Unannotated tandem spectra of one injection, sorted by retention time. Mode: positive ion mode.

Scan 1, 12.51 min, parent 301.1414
301.1409 100
173.0837 17
189.0788 8
186.0913 5
198.0914 4
144.0802 3
202.0863 2

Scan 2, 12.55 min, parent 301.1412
301.1411 100
173.0840 8
189.0785 3
186.0924 2
144.0804 2

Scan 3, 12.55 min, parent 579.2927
301.1412 100
120.0443 50
290.1754 17
153.1277 9

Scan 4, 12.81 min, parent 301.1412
301.1414 100
173.0838 38
198.0911 19
130.0648 8

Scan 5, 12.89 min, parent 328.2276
149.0708 100
121.0760 35
83.0855 11

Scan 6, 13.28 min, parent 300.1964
300.1961 100
173.0836 24
298.2171 13
198.0912 11
184.0759 5

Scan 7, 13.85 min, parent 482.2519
482.2500 100
162.0914 15
292.1913 11
146.0596 4

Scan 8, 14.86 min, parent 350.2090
350.2086 100
131.0012 1

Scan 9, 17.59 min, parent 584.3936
262.2170 100
584.3937 32
232.2056 11
146.0960 5

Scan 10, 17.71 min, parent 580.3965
580.3960 100
507.3456 24
111.0442 11
227.2004 5

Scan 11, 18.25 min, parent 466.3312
466.3315 100
300.1959 73
167.1433 20
83.0854 12
198.0918 5

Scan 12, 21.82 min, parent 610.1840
355.0704 100
73.0462 90
610.1842 69
221.0849 67
267.0000 57
285.0102 45
281.0517 45
147.0658 42
149.0452 36
299.0625 33
239.0957 25
400.9851 18
326.9667 7
418.9955 7
167.0556 7
371.1023 5
344.9787 5
223.0818 5
577.1281 4

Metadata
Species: Burkholderia thailandensis
MS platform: impact II
Study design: Murine airway epithelial LA-4 cells and RAW264.7 macrophages were exposed to Burkholderia thailandensis at two multiplicities of infection and sampled at several times after exposure. Cell extracts and conditioned media were profiled by LC-MS/MS, alongside bacterial monocultures and unexposed cells.
Preparation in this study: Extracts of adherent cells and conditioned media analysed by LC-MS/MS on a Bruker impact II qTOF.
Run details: strain: E264; material: bacterial culture extract
Data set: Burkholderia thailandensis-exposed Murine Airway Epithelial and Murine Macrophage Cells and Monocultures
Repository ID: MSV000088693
